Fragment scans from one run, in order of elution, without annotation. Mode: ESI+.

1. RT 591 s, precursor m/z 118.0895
103.0657/6
108.0384/7
109.0192/6
110.9860/5
118.0858/100

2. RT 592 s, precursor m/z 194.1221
89.0388/9
92.9014/5
95.0502/5
105.0702/13
107.0487/37
109.9579/5
118.0357/12
119.0507/7
122.0407/6
125.0027/6
127.0598/6
133.0739/5
135.0449/100
136.0470/17
140.9538/7
176.0674/5
176.0775/6
194.1206/26

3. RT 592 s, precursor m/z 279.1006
121.0266/21
136.9512/12
149.0239/100
153.9556/28
154.0798/10
162.9652/11
171.0339/17
171.0410/15
174.9878/9
176.9849/51
177.9778/9
201.0450/9
203.0011/11
219.0569/68
219.0800/14
220.0638/15
229.9300/10
238.0556/10

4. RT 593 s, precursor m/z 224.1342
91.0541/52
93.0692/50
105.0442/6
106.0602/7
119.0485/6
119.0564/9
119.0641/7
120.0564/11
121.0635/63
122.0717/9
124.9942/7
136.0500/6
155.9773/7
165.0544/100
166.0572/31
199.0077/6
207.0407/6
222.1130/12

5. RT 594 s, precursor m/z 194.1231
74.9380/5
89.9637/6
105.0772/10
107.0501/33
108.0543/6
109.0560/5
109.9306/7
123.9660/6
133.0645/10
134.0682/13
135.0450/100
138.0652/10
149.0939/5
149.9868/5
164.0614/5
165.0320/7
176.0714/6
192.1410/8

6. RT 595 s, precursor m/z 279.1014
132.9988/15
136.9527/17
149.0232/100
153.9548/23
154.9999/16
164.9740/17
171.0497/21
173.0519/22
176.9843/58
178.9751/17
180.9844/17
194.9998/23
197.0105/28
199.9973/14
201.0509/23
205.0190/17
219.0534/28
219.0754/23

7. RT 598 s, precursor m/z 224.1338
91.0544/66
93.0711/100
93.0843/14
94.0781/12
95.0517/8
102.9679/7
107.0478/8
119.0489/8
119.0550/12
121.0651/55
123.0541/8
148.9687/7
153.9554/7
165.0521/80
166.0852/7
177.9595/7
190.0706/7
196.0580/7

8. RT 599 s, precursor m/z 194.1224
89.0383/7
92.9486/7
105.0693/11
107.0491/46
116.9753/7
122.9709/7
125.0250/6
133.0690/12
134.0150/6
135.0446/100
136.0483/7
138.0701/15
150.9896/6
152.9806/6
176.0694/6
190.9644/6
192.1409/19
194.1187/31

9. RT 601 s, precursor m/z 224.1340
79.0572/10
89.0368/6
90.0453/15
91.0565/48
92.0586/11
93.0689/88
94.0722/7
95.0517/9
97.0621/6
103.0580/6
117.0758/9
118.0606/7
119.0489/8
121.0654/54
165.0537/100
165.0661/15
165.0790/21
182.9544/6

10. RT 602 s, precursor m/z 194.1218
89.0365/17
103.0518/9
105.0698/27
106.0697/11
106.9401/9
107.0473/49
117.0697/11
121.0248/9
125.0027/9
133.0640/52
134.0647/11
135.0434/100
136.0393/8
137.0554/9
137.9565/10
138.0668/23
151.0837/8
194.1220/31

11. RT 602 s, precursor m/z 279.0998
95.0037/15
118.9409/12
121.0274/12
136.9537/23
148.9892/32
149.0249/100
149.0345/20
153.9561/32
173.0511/12
176.9859/25
177.9833/21
179.0011/14
194.9993/16
197.0129/16
203.0016/19
219.0592/54
236.0337/17
238.0489/12

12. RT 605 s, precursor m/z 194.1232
90.9462/17
91.0542/20
96.9023/11
105.0706/69
107.0498/85
119.9443/11
125.0010/12
125.9768/11
133.0704/10
134.0664/14
135.0417/100
135.8466/9
135.9679/9
136.0500/11
138.0673/21
148.1160/11
153.0109/12
192.1105/11

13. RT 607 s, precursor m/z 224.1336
77.0396/5
79.0548/10
89.0368/5
90.0450/5
90.9450/6
91.0539/55
93.0698/60
94.0722/6
105.0473/5
119.0507/9
121.0663/28
129.9962/5
165.0545/100
166.0596/9
169.0338/5
173.9996/5
203.8788/5
222.1118/5

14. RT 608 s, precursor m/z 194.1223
84.9593/9
105.0677/16
107.0488/93
109.9322/11
133.0659/52
135.0359/20
135.0443/100
135.0680/8
136.0483/10
165.0314/8
166.9939/17
168.9502/10
176.0735/9
177.0722/8
177.0906/9
190.9643/11
192.0384/10
192.1381/17

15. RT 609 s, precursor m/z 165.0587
93.0711/15
100.0330/24
102.9461/26
105.0693/30
107.0486/100
135.9679/17
144.9952/28
154.9618/11

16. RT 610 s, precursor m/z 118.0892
71.8925/1
75.9258/2
75.9365/3
105.0426/11
112.0481/4
115.0232/4
118.0862/100

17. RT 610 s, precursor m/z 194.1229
78.0399/11
79.0533/11
93.0586/14
105.0691/28
107.0483/43
108.0527/15
110.0767/14
114.0697/10
123.9643/12
125.0062/11
133.0630/27
135.0441/100
138.0674/18
144.9805/15
164.0123/11
165.9905/12
192.1232/15
194.1209/88

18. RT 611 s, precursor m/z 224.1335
78.0412/6
88.0257/8
91.0548/51
92.0608/6
93.0702/70
103.0525/20
107.0510/7
117.0714/6
119.0489/19
121.0645/27
122.0745/6
135.0455/12
163.0414/16
164.0398/7
165.0552/100
165.0753/12
177.1272/7
222.1097/11

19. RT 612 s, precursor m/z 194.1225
91.0545/10
92.0241/8
104.0518/19
105.0709/55
105.9672/11
107.0482/45
107.0637/10
119.0441/8
133.0668/8
135.0441/100
136.0483/9
138.0320/6
138.0619/15
138.0654/22
143.9703/9
149.1331/8
172.9572/8
172.9813/7

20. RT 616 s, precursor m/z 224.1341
91.0533/61
91.0793/8
92.0585/13
93.0705/91
103.0552/28
118.0290/8
119.0484/17
120.0567/7
121.0619/39
121.0703/27
122.0670/15
122.0881/7
140.9883/12
155.0247/8
156.0541/7
165.0557/100
166.0576/8
168.0599/7

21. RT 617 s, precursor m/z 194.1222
77.0370/13
90.0435/19
105.0662/28
105.0739/27
106.0712/14
107.0485/60
124.0973/14
133.0639/45
134.8958/19
135.0437/100
135.0586/45
136.0475/27
137.0503/27
138.0698/18
151.0950/19
156.9768/14
165.0354/14
194.1184/69

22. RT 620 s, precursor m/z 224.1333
91.0529/87
93.0695/65
95.0487/8
103.0498/15
119.0474/8
121.0635/32
121.1006/8
122.0347/16
135.0413/8
149.0247/13
155.9562/7
163.0812/16
165.0550/100
165.0766/13
166.0569/19
198.9883/8
200.9712/7
206.0825/11

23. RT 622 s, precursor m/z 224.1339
79.0525/14
84.9607/6
91.0544/47
92.0583/8
93.0699/61
95.9523/5
103.0553/14
119.0504/32
121.0657/62
132.9591/5
141.1028/6
161.9700/6
164.9292/5
165.0555/100
166.0564/18
180.9905/5
181.0709/5
206.0836/5

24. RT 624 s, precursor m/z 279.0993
131.9739/6
148.9880/10
149.0226/43
149.0380/6
153.9554/10
158.9699/6
171.0304/6
176.9849/28
177.0010/6
177.9814/17
183.0396/7
194.9973/7
215.9091/7
219.0557/12
221.0077/5
236.0288/5
238.0512/5
279.0951/100

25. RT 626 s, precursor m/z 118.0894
90.9012/7
96.0093/13
98.9702/4
111.8699/2
118.0874/100

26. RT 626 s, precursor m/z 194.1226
77.0356/8
89.0375/26
89.0455/10
92.9043/8
97.0048/12
103.0720/9
105.0677/9
105.0834/8
107.0483/45
107.0732/10
108.0543/8
133.0664/32
133.0810/10
135.0432/100
136.0459/15
138.0698/8
153.9630/7
168.9521/12

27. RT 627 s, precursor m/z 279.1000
118.9445/14
125.9630/12
148.9890/15
149.0240/100
149.9868/10
150.0318/13
153.9580/14
154.9610/10
158.9716/11
176.9859/21
177.9826/25
178.9823/16
195.0053/10
203.0010/11
204.0012/11
219.0545/30
237.0312/11
254.0132/10

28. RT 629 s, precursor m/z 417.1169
84.9578/6
179.0475/6
181.0626/6
196.9850/7
203.1407/7
218.1508/8
230.1013/7
245.1021/7
258.9821/7
268.9130/6
269.0887/7
295.0853/15
308.0556/9
345.0877/21
385.0674/13
385.0835/17
399.0963/16
417.1123/100

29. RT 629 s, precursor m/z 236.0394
86.9547/16
90.0450/17
103.0518/16
115.9610/20
118.9439/16
125.0030/100
128.9216/18
136.9532/28
153.9554/16
162.9945/20
165.9846/16
167.0276/21
173.0961/17
176.0775/17
176.9864/25
190.9521/31
192.0553/20
219.0283/24

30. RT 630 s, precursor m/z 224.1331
77.0396/11
78.9853/7
91.0545/53
91.0659/14
93.0702/27
94.0677/7
103.0515/16
105.0317/8
111.0425/7
119.0479/13
121.0651/52
155.9753/8
165.0538/100
165.0904/7
166.0579/24
177.9840/7
209.0013/8
214.9946/7

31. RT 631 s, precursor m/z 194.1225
95.0457/6
98.9504/7
103.0797/8
105.0705/12
107.0491/33
108.0504/6
122.0661/7
125.0763/8
133.0656/15
134.0668/9
135.0451/100
136.0475/28
137.0500/5
163.9849/6
164.9862/6
171.9621/5
192.1377/10
194.1203/37

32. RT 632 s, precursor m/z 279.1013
118.9439/19
132.9946/16
136.9550/19
148.9937/29
149.0228/100
149.0363/20
150.9818/13
153.0686/14
176.9853/56
177.9767/17
183.0412/17
194.9969/14
196.0046/17
202.9989/16
219.0493/59
219.0593/56
220.0587/19
236.0182/14

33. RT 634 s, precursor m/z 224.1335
77.0363/14
81.0709/8
91.0539/99
93.0681/51
94.0974/9
103.0502/9
119.0574/9
120.0517/21
121.0651/72
155.9715/9
163.0391/13
165.0541/100
165.0714/26
165.0845/9
166.0585/13
166.0714/8
169.1173/8
206.0353/9

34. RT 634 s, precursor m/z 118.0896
76.0312/7
95.0203/8
97.0500/10
105.8884/4
108.9537/7
113.9585/7
118.0869/100

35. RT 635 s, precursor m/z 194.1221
77.0396/10
92.9663/10
105.0677/41
106.0728/10
107.0471/44
125.0062/14
132.9009/11
133.0651/31
133.0774/10
134.0682/11
135.0429/100
135.0556/32
136.0457/21
138.0896/14
163.0453/11
184.9621/10
192.1487/11
194.1183/35

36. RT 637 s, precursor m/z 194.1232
77.0370/6
91.0574/8
103.0557/12
105.0679/18
106.0712/7
107.0494/9
108.0504/11
131.0841/6
133.0608/13
135.0444/100
135.0593/29
149.9456/6
149.9980/6
151.0460/7
151.9356/9
153.0185/6
167.0849/9
191.9811/6

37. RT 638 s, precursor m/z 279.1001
121.0279/22
136.9574/18
149.0233/100
150.0258/15
153.9557/30
171.0363/19
173.0508/28
176.9861/58
177.9761/20
179.0018/31
183.0362/16
189.0894/15
195.0011/18
197.0101/15
201.0430/19
201.0481/16
219.0558/87
223.0263/12

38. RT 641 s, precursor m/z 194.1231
77.0370/8
79.0533/6
103.0393/10
105.0745/13
107.0497/45
107.9589/7
133.0673/22
134.0689/22
135.0432/100
135.0552/21
136.0453/15
138.0726/12
149.9662/9
150.9651/9
151.9391/6
167.0197/7
170.9918/7
192.1360/8

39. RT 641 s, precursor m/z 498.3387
89.0566/3
109.1024/5
199.1319/100
199.1485/13
199.1712/5
199.1866/3
200.1365/8
201.1405/2
243.1562/5
282.9729/3
331.2126/5
338.9419/3
355.6957/2
359.8759/3
375.2327/5
463.2904/13
463.9348/2
481.2928/4

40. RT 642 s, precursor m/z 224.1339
77.0410/8
77.0491/8
79.0533/11
81.0354/16
91.0544/59
93.0692/88
94.0722/8
103.0572/14
121.0677/72
122.9387/8
135.0442/12
147.9689/7
154.9618/8
163.1118/9
165.0556/100
166.0578/13
188.9747/8
217.0285/9

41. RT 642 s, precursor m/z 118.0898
86.9490/55
89.9390/45
105.0411/100
106.0429/86

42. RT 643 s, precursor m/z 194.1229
79.0574/8
89.0383/7
91.0501/6
105.0700/32
106.0444/9
107.0498/25
110.0735/6
117.9891/6
133.0647/23
134.0692/13
135.0453/100
138.0338/8
138.0680/8
152.1033/6
160.0509/6
181.9990/7
190.9707/6
192.1384/13

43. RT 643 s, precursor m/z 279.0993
122.9990/18
129.0735/15
135.9465/31
149.0208/61
153.9564/43
154.0713/19
171.0480/16
176.9846/77
177.0043/22
177.9799/28
179.0012/37
179.0199/15
194.9929/36
203.0009/24
205.0139/18
219.0561/100
220.0644/17
237.9144/14

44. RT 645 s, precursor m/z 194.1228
89.0376/18
90.0406/11
96.0558/17
104.0564/14
104.9532/8
105.0692/32
107.0495/91
118.0440/9
123.9728/8
125.0050/12
133.0656/28
133.1004/8
135.0448/100
136.0482/17
151.9901/10
152.0637/9
171.9480/8
192.1370/14

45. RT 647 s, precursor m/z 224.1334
79.0492/7
91.0547/58
93.0701/54
119.0480/14
119.0658/6
121.0644/54
130.9930/6
132.9609/6
133.0192/5
141.0264/5
163.0355/5
163.1470/6
165.0560/100
165.0691/19
178.1219/9
185.9335/6
202.0142/7
222.1209/7

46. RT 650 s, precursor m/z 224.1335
91.0563/23
91.0735/8
92.0652/7
92.9693/6
93.0693/47
102.0491/16
103.0533/8
114.9510/7
116.9720/6
118.0448/13
119.0505/18
121.0644/70
132.9909/6
135.1178/7
165.0543/100
166.0590/13
172.9914/7
203.9334/6

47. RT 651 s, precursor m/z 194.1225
105.0426/7
105.0692/20
105.0944/6
106.0697/12
106.9940/7
107.0516/46
128.9216/7
133.0643/13
133.9778/7
134.0682/7
135.0437/100
136.0429/11
136.0518/12
138.0742/10
151.9467/9
167.9845/7
192.1391/11
194.1196/36

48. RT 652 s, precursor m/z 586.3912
174.1268/9
199.1338/100
200.1376/27
206.9966/11
257.1776/9
265.2330/9
267.9699/9
296.8938/10
331.2133/12
338.8544/13
372.1950/9
375.2419/11
394.1637/9
486.9446/9
500.7743/12
505.2674/12
512.8590/9
551.3546/17

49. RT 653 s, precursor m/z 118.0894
92.9471/8
94.9427/8
113.9994/2
118.0855/100

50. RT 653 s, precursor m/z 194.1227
89.0469/9
104.0581/15
105.0698/60
107.0471/46
107.0546/26
133.0654/32
133.9371/8
134.0824/10
135.0446/100
135.0555/30
135.0635/13
136.0457/29
136.0537/15
136.0715/9
157.0996/10
190.9918/8
192.1402/10
194.1192/54

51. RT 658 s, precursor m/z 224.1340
91.0533/50
93.0709/25
93.0846/7
95.0464/7
95.0547/4
104.0471/4
113.9373/4
118.0673/4
119.0510/7
121.0652/40
122.0691/8
132.9662/4
150.0262/5
155.9770/6
163.0403/11
165.0548/100
167.0078/4
222.1255/5

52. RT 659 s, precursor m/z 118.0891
70.9120/6
88.0415/10
113.9673/12
118.0878/100

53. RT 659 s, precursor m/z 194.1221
79.0574/7
81.0309/7
89.0401/12
94.0632/7
105.0692/19
106.0704/12
106.0901/7
107.0503/33
108.0544/12
134.0674/12
135.0440/100
135.0720/12
136.0485/14
137.0554/7
140.0247/7
165.1297/8
168.9482/8
172.9713/8

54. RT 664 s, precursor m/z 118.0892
80.9731/2
85.9186/4
92.1254/2
110.9908/7
114.0435/10
118.0857/100

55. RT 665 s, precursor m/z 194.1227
89.0380/19
105.0411/12
105.0700/14
106.9797/9
107.0487/21
118.9438/7
125.0044/14
133.0649/42
133.0788/12
134.0629/7
135.0443/100
135.0564/14
136.9622/7
148.0266/7
150.9388/7
171.9861/7
178.9943/7
192.1377/16

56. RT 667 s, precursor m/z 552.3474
94.0603/13
126.0988/13
184.0764/100
184.1012/14
185.0745/20
272.1813/14
283.7189/13
290.2092/20
325.7975/13
350.1225/15
351.1745/14
367.1267/16
422.4851/13
440.8131/16
451.7533/15
509.7713/14
550.3556/17
550.6299/18

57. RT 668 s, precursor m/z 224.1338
79.0535/20
80.0486/7
91.0540/69
91.0607/24
92.0589/22
93.0700/57
102.9632/7
119.0482/15
121.0629/54
122.0685/20
135.9715/8
152.9815/13
163.0243/11
165.0549/100
165.0709/28
165.1061/9
166.0612/39
174.9924/7

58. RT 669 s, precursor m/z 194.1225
89.0383/8
90.0488/22
105.0709/35
106.0823/8
107.0500/62
133.0658/22
133.0774/8
134.0629/10
135.0438/100
136.0492/16
136.0590/7
138.0650/29
140.9501/9
151.0216/10
171.9641/8
172.1066/9
180.9864/8
192.1402/8

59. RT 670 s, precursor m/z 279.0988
121.0312/6
136.9520/9
149.0209/22
149.0308/8
153.9512/7
154.0760/7
176.9879/20
177.9786/11
194.9968/7
195.9928/7
200.0051/8
201.0501/6
204.0089/6
219.0586/19
220.0592/7
251.9121/6
272.9333/5
279.0950/100

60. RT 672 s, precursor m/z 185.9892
79.0587/21
97.9691/22
102.9554/17
102.9694/17
104.9642/17
114.9631/33
116.9704/33
117.9799/37
118.9672/24
130.9772/17
132.9662/19
135.9733/17
135.9911/24
147.9651/17
148.9599/100
149.9662/19
153.9592/24
159.0821/20

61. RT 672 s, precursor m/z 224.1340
82.9395/6
91.0532/48
92.0585/9
93.0704/48
95.0492/16
95.0785/5
102.9461/5
103.0595/5
119.0452/10
121.0643/44
149.0251/17
152.9844/6
156.9730/5
163.1137/6
165.0555/100
165.0825/7
166.0608/8
180.0526/7

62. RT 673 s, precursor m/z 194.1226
79.0547/12
88.0286/6
90.0900/6
101.0414/7
105.0666/18
107.0454/42
108.0522/11
117.0316/6
125.0164/6
132.9503/7
133.0629/18
135.0444/100
136.0625/6
159.9173/7
165.9866/6
169.0258/7
192.1360/7
194.1190/33

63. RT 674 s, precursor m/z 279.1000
84.9578/16
90.9477/25
132.9935/25
148.9897/21
149.0249/84
149.0382/17
153.9595/33
171.0339/17
173.0506/39
176.9820/55
176.9937/40
177.0356/16
177.9819/25
201.0450/16
202.9989/16
219.0577/100
221.0113/17
236.0392/17

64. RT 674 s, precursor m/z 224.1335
77.0411/6
79.0543/14
91.0537/49
92.0578/11
93.0684/54
93.0903/6
105.0426/5
117.8811/5
119.0514/7
121.0641/32
121.1044/6
122.0685/10
132.9556/8
165.0559/100
166.0586/25
167.0335/7
217.9519/5
224.1327/50

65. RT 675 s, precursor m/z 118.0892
89.9390/6
96.0423/8
108.9601/9
115.9774/4
118.0867/100

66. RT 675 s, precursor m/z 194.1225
79.0547/18
92.9043/10
103.0533/10
105.0692/36
105.0803/15
107.0516/90
116.9737/11
117.9376/12
119.0992/11
133.0673/30
135.0447/100
138.0338/10
139.0844/10
141.9606/10
153.0564/10
170.9678/10
192.1360/15
194.1185/74

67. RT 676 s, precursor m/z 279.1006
95.0064/29
121.0407/10
135.9437/13
147.9680/15
149.0236/100
149.9875/16
153.9583/19
167.0359/15
176.9857/78
176.9996/27
177.9789/12
179.0044/12
183.0400/10
194.9971/34
201.0423/17
203.0024/20
219.0581/81
220.0610/19

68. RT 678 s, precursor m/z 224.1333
81.0337/9
91.0552/65
93.0697/100
94.0796/9
103.0509/12
107.0539/16
121.0639/52
122.0698/11
150.9520/8
156.9730/11
163.0693/11
165.0521/61
166.0564/22
166.0639/14
178.9584/10
216.0329/8
222.1128/10
224.1294/66

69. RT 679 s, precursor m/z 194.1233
74.9313/5
103.0533/9
105.0646/8
105.0771/5
106.0712/5
107.0483/16
108.0543/6
133.0635/17
135.0429/100
135.0547/21
136.0482/5
137.9008/5
147.0782/6
153.0166/7
168.9561/6
174.0359/6
192.1328/10
192.1423/7

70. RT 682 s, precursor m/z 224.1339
91.0536/38
92.0593/14
93.0707/43
96.0633/6
103.0525/15
114.9559/6
119.0624/6
120.0557/8
121.0517/10
121.0644/52
122.0646/11
149.0247/6
152.9995/6
155.9763/10
161.9720/6
165.0535/100
165.0841/16
166.0589/21

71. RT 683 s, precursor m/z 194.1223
79.0669/7
89.0383/10
90.0435/9
105.0692/35
107.0465/29
107.9557/6
108.9185/8
133.0658/37
134.0707/15
135.0442/100
135.0548/31
138.0673/11
138.0896/7
166.1641/8
172.9954/7
176.1567/7
192.1423/8
194.1251/14

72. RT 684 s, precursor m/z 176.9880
79.0002/19
91.0588/24
120.8817/5
131.9496/16
132.0833/14
133.9229/21
134.0611/23
135.0395/5
137.0378/100
137.0625/18
139.0320/22
148.9836/19
149.0154/19
159.0763/22
171.9761/11

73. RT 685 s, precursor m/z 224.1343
77.0356/6
79.0520/9
91.0530/38
91.0621/12
93.0705/100
102.0457/6
103.0563/30
119.0514/14
120.0500/6
121.0661/30
149.0221/15
164.0672/6
165.0527/58
165.0764/9
172.9934/6
177.9574/6
181.9577/6
182.0940/6

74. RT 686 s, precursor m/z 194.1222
74.9605/9
77.0370/12
90.0450/13
97.0350/10
103.0548/11
105.0713/37
107.0478/40
108.0511/13
119.0875/11
125.0061/9
133.0655/39
135.0433/100
135.0769/11
136.0496/18
136.0643/11
155.9333/11
190.9580/12
192.1413/16
